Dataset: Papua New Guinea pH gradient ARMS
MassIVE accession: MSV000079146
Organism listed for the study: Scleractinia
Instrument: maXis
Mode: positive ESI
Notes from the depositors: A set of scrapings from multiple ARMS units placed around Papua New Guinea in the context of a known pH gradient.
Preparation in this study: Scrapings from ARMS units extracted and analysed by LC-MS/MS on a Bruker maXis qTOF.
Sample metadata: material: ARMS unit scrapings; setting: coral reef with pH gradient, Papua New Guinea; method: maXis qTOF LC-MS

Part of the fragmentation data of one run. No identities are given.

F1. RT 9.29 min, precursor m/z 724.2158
• 137.1358/7
• 158.9642/9
• 217.9428/6
• 294.9295/6
• 563.5106/7
• 683.2334/100
• 683.3513/7
• 684.2369/29
• 685.2294/43
• 686.2322/6

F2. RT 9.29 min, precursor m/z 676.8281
• 200.9516/100
• 226.9478/17
• 265.9655/16
• 280.1245/11
• 336.9259/22
• 336.9869/11
• 393.2966/17
• 404.9098/22
• 539.2305/10
• 582.8707/18

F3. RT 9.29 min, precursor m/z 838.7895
• 226.9499/67
• 243.9330/18
• 294.9395/23
• 362.9231/66
• 430.9167/100
• 431.9249/22
• 498.9037/46
• 566.8825/17
• 634.8920/20
• 702.8414/25

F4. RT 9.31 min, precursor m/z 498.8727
• 90.9766/7
• 158.9640/100
• 159.9642/8
• 160.9664/7
• 226.9503/37
• 228.9549/9
• 253.1091/9
• 298.9638/7
• 496.5795/7
• 497.3286/10

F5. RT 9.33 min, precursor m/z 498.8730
• 90.9782/13
• 158.9617/100
• 161.0216/8
• 226.9517/87
• 227.9512/11
• 228.9573/8
• 229.2555/8
• 280.8967/9
• 497.2835/13
• 497.3298/16

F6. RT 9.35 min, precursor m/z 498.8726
• 90.9724/11
• 151.1100/12
• 158.9633/100
• 208.9490/10
• 226.9491/85
• 227.9530/13
• 295.0935/10
• 439.1324/14
• 477.2685/11
• 496.3376/10

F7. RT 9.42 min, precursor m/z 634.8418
• 158.9635/21
• 226.9491/100
• 227.9580/5
• 294.9376/12
• 295.9326/6
• 362.9187/7
• 430.9292/8
• 598.5825/6
• 599.9027/6
• 615.4569/5

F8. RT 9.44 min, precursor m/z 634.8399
• 158.9592/35
• 226.9503/100
• 227.9516/35
• 294.9350/46
• 362.9273/93
• 363.9313/30
• 430.9092/99
• 498.8974/17
• 499.9280/16
• 632.8772/18

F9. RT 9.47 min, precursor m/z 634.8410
• 158.9643/30
• 226.9517/100
• 228.9561/6
• 243.9361/6
• 294.9389/12
• 362.9309/9
• 365.9286/6
• 430.9277/10
• 430.9907/6
• 558.4671/5

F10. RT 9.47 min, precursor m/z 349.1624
• 237.1090/100
• 279.0464/66
• 293.1123/41

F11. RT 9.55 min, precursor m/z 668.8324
• 158.9659/32
• 193.0730/23
• 202.1507/23
• 226.9476/100
• 327.0612/24
• 362.9295/39
• 398.9283/24
• 408.9719/24
• 430.9028/36
• 566.8909/25

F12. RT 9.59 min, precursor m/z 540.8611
• 134.0164/16
• 158.9623/26
• 174.9527/29
• 193.0561/18
• 200.9512/100
• 226.9514/24
• 242.9438/17
• 251.1652/18
• 264.2696/17
• 283.2701/15

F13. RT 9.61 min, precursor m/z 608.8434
• 197.9755/12
• 200.9516/100
• 201.9586/18
• 226.9510/33
• 243.9422/13
• 268.9470/15
• 294.9345/19
• 336.9264/27
• 449.9142/14
• 555.4187/12

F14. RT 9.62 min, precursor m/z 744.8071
• 226.9522/34
• 301.1290/20
• 336.9292/68
• 362.9120/20
• 404.9109/36
• 472.9011/100
• 540.8979/23
• 608.8757/34
• 678.5967/47
• 741.7220/19

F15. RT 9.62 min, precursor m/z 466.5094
• 149.1284/47
• 158.9587/96
• 167.1041/43
• 198.9999/42
• 200.9530/40
• 226.9455/50
• 242.2841/100
• 243.2778/53
• 270.3157/53
• 332.1454/37

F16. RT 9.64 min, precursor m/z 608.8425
• 200.9502/100
• 201.9527/27
• 226.9473/19
• 265.9604/12
• 273.0862/13
• 336.9219/18
• 347.2773/13
• 369.2050/12
• 430.9181/12
• 433.2016/13

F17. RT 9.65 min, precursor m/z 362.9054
• 90.9773/31
• 158.9635/100
• 159.9693/52
• 177.1257/31
• 226.9509/45
• 230.0584/39
• 232.0543/25
• 240.0621/24
• 303.1516/20
• 316.1610/21

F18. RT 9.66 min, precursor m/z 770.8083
• 158.9611/28
• 226.9502/97
• 265.9641/11
• 294.9346/25
• 362.9280/100
• 421.9064/11
• 430.9125/37
• 498.8993/20
• 571.1259/11
• 637.2864/14

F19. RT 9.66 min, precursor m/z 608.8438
• 158.9631/19
• 189.0563/7
• 200.9520/100
• 226.9507/11
• 268.9587/12
• 336.9262/18
• 378.9204/11
• 430.9063/9
• 540.2779/8
• 606.4259/8

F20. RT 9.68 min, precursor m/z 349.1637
• 111.0791/40
• 143.0004/90
• 179.1080/100
• 179.1426/83
• 215.0295/100
• 221.1158/50
• 290.2405/97
• 306.1613/87
• 347.2519/61

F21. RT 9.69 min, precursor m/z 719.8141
• 226.9526/100
• 228.9704/20
• 242.9254/50
• 310.9218/25
• 362.9305/33
• 378.9140/32
• 430.9076/24
• 514.9254/23
• 540.9077/20
• 631.5422/20

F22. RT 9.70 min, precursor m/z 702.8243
• 158.9622/14
• 194.1205/5
• 226.9529/100
• 227.9510/9
• 294.9391/15
• 362.9256/13
• 363.9329/6
• 430.9146/17
• 582.7598/5
• 637.2803/7

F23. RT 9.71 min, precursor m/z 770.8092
• 158.9646/19
• 226.9508/100
• 227.9570/9
• 294.9398/17
• 362.9277/52
• 363.9330/20
• 430.9179/56
• 431.9314/8
• 488.8768/8
• 498.9003/11

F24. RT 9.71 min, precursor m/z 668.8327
• 226.9501/88
• 294.9263/25
• 362.9353/33
• 397.9567/19
• 420.8877/20
• 430.9164/100
• 462.8483/19
• 498.9060/33
• 566.8895/24
• 649.0727/24

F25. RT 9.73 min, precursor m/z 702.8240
• 158.9647/14
• 226.9536/100
• 227.9581/11
• 228.9467/5
• 294.9406/9
• 362.9300/24
• 363.9276/8
• 430.9198/12
• 461.3568/4
• 501.2860/5

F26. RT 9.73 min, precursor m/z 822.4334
• 158.9674/71
• 226.9526/100
• 362.9314/43
• 401.1724/43
• 429.1689/40
• 430.9127/57
• 446.9037/54
• 472.9008/59
• 548.0081/42
• 610.8813/42

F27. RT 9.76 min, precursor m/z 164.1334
• 120.0818/20
• 121.0751/7
• 134.0962/39
• 135.1035/100
• 136.1075/8
• 145.0857/6
• 148.1138/14
• 149.1212/9
• 150.1259/8
• 162.1387/8

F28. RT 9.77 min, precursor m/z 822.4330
• 120.0018/36
• 158.9631/52
• 174.9359/48
• 216.9299/38
• 226.9499/100
• 247.0910/37
• 265.9629/45
• 362.9220/49
• 507.8759/37
• 685.4257/36

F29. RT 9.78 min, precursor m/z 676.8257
• 158.9668/36
• 200.9525/36
• 226.9517/50
• 266.9489/19
• 336.9284/85
• 401.9356/37
• 404.9120/100
• 472.9042/47
• 499.9106/20
• 540.8888/31

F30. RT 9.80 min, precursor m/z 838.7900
• 207.0664/9
• 226.9484/75
• 294.9387/18
• 362.9225/59
• 363.9212/13
• 430.9138/100
• 431.9106/19
• 498.8991/20
• 566.8827/13
• 702.8508/9

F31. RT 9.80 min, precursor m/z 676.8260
• 200.9502/22
• 226.9505/65
• 294.9333/30
• 336.9277/72
• 362.9232/21
• 401.9420/23
• 404.9144/100
• 472.9059/63
• 474.9200/24
• 498.9074/23

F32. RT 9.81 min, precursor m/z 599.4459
• 158.9672/20
• 200.9503/14
• 226.9468/100
• 323.0740/11
• 352.9078/12
• 362.9362/14
• 375.2412/11
• 550.1945/11
• 554.4788/14
• 597.4019/11

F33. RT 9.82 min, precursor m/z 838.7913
• 158.9641/9
• 226.9509/70
• 227.9518/8
• 294.9398/14
• 362.9252/71
• 363.9280/8
• 430.9148/100
• 443.9302/8
• 498.9028/36
• 566.8938/21

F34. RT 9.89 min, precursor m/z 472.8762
• 116.0475/17
• 129.9877/18
• 130.9881/16
• 135.0021/24
• 158.9646/30
• 200.9523/100
• 226.9487/23
• 381.0547/19
• 471.2459/17
• 471.3712/22

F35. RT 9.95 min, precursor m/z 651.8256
• 158.9614/51
• 200.9576/19
• 223.1020/18
• 226.9513/100
• 242.9214/23
• 243.9414/28
• 336.9283/20
• 488.7990/17
• 584.3668/23
• 649.4550/35

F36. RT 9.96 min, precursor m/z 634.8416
• 158.9628/29
• 226.9499/100
• 227.1327/4
• 227.9506/8
• 294.9377/11
• 362.9300/10
• 431.9245/4
• 498.0243/4
• 518.3239/4
• 570.8209/4

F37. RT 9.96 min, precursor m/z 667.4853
• 158.9682/20
• 199.7886/13
• 226.9489/100
• 268.9386/13
• 284.2719/14
• 362.9278/30
• 363.9279/18
• 430.9102/15
• 437.3205/15
• 664.4960/13

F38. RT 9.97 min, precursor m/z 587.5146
• 198.1660/81
• 265.9761/92
• 306.2395/80
• 323.1452/83
• 403.2755/83
• 450.1146/98
• 455.3230/88
• 554.3518/95
• 584.2986/100
• 584.4285/100

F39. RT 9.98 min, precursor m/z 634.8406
• 158.9625/19
• 159.9624/5
• 226.9509/100
• 227.9606/3
• 253.9745/4
• 294.9336/4
• 298.0666/3
• 362.9219/13
• 430.9122/3
• 517.3290/3

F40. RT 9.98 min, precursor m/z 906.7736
• 226.9510/56
• 362.9259/96
• 430.9141/100
• 431.9074/32
• 498.8979/57
• 499.8905/23
• 566.8834/73
• 566.9408/23
• 567.8956/22
• 702.8637/24

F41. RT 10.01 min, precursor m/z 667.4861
• 135.0095/18
• 158.9620/54
• 200.9534/27
• 226.9503/100
• 243.9419/21
• 327.2226/18
• 336.9276/23
• 362.9270/36
• 431.9206/17
• 437.1902/17

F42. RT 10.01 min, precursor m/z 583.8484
• 133.0993/37
• 158.9648/61
• 200.9478/37
• 209.1145/39
• 226.9506/100
• 242.9258/43
• 265.9733/38
• 311.9283/43
• 339.1647/39
• 445.2163/37

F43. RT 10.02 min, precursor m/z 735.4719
• 158.9642/32
• 226.9505/100
• 265.9648/20
• 354.8904/20
• 362.9240/40
• 430.9172/39
• 566.9182/21
• 634.9179/22
• 667.5264/41
• 668.5302/46

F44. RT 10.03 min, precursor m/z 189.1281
• 115.0596/10
• 120.0807/13
• 133.0901/13
• 134.0962/100
• 135.1026/12
• 149.1202/64
• 150.1230/13
• 160.1120/10
• 173.1052/13
• 174.1107/20

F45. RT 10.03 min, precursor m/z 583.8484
• 107.9676/37
• 108.9501/34
• 158.9623/100
• 176.0740/30
• 200.9509/28
• 226.9505/84
• 242.9242/50
• 243.9445/43
• 264.9290/29
• 581.3812/32

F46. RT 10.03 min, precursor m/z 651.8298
• 52.0667/16
• 158.9623/18
• 226.9516/100
• 243.9405/37
• 265.9582/17
• 368.3553/16
• 378.8915/17
• 410.3952/15
• 531.3393/21
• 620.4238/15

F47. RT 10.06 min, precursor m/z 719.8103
• 226.9505/100
• 243.9460/24
• 268.9367/23
• 294.9362/23
• 310.9306/53
• 315.0366/21
• 362.9268/59
• 380.9300/22
• 446.9109/39
• 463.1844/26

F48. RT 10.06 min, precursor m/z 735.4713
• 158.9676/24
• 226.9523/100
• 336.9288/32
• 362.9311/19
• 397.2838/16
• 430.9214/30
• 498.9122/23
• 667.5325/84
• 668.5334/41
• 669.5353/20

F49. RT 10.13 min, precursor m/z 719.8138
• 158.9648/17
• 226.9505/100
• 243.9395/33
• 311.9264/14
• 362.9246/29
• 404.9397/14
• 448.2250/15
• 566.8906/18
• 651.2760/17
• 686.4767/17

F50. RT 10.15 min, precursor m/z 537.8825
• 123.1217/15
• 129.9876/25
• 158.9622/17
• 199.0301/16
• 200.9500/100
• 211.1357/15
• 226.9489/17
• 265.9605/22
• 504.3337/15
• 536.3193/17

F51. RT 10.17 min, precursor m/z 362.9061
• 158.9628/100
• 184.2083/15
• 185.0385/15
• 226.9435/31
• 227.7868/15
• 230.0592/17
• 232.0522/16
• 232.0780/21
• 233.0613/19
• 240.0564/16

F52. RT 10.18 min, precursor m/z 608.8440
• 200.9507/100
• 226.9490/44
• 265.9603/34
• 336.9243/95
• 362.9242/26
• 404.9138/66
• 430.9192/25
• 472.9052/49
• 566.8853/25
• 599.8713/22

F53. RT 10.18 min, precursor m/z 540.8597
• 119.0831/14
• 150.1280/13
• 158.9598/14
• 195.0905/12
• 197.9710/22
• 200.9506/100
• 208.1212/13
• 226.9472/26
• 298.9037/12
• 336.9555/12

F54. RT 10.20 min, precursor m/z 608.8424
• 158.9594/15
• 200.9507/100
• 226.9497/29
• 336.9265/24
• 362.9273/20
• 404.9074/17
• 492.8766/14
• 535.3755/15
• 605.3923/24
• 606.3965/17

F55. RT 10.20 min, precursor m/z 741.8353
• 200.9511/45
• 226.9501/80
• 242.9267/18
• 265.9611/49
• 336.9239/100
• 362.9265/32
• 404.9194/21
• 469.9103/23
• 472.9009/31
• 498.8904/16

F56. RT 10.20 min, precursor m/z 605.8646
• 106.0687/17
• 200.9503/77
• 226.9483/69
• 265.9629/91
• 336.9261/100
• 375.9227/17
• 400.9167/17
• 404.9124/71
• 430.9170/18
• 521.8638/19

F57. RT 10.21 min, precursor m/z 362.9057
• 90.9786/25
• 121.0872/20
• 158.9656/100
• 164.1423/19
• 226.9500/20
• 231.0604/18
• 242.0483/29
• 255.0810/21
• 361.2255/21
• 361.2595/19

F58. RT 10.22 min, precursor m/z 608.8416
• 158.9622/15
• 200.9501/100
• 226.9479/61
• 265.9579/27
• 270.9769/21
• 281.2930/15
• 283.2666/15
• 336.9258/52
• 537.3386/17
• 606.4108/18

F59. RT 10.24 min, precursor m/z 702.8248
• 90.9742/5
• 158.9615/11
• 226.9493/100
• 227.9511/5
• 265.9571/5
• 294.9355/10
• 296.9355/4
• 362.9238/26
• 430.9132/19
• 502.3680/4

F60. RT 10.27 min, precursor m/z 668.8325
• 158.9616/32
• 226.9506/100
• 294.9325/33
• 329.2495/22
• 362.9257/27
• 364.9206/40
• 430.9143/54
• 465.2171/27
• 498.9022/28
• 607.3499/23
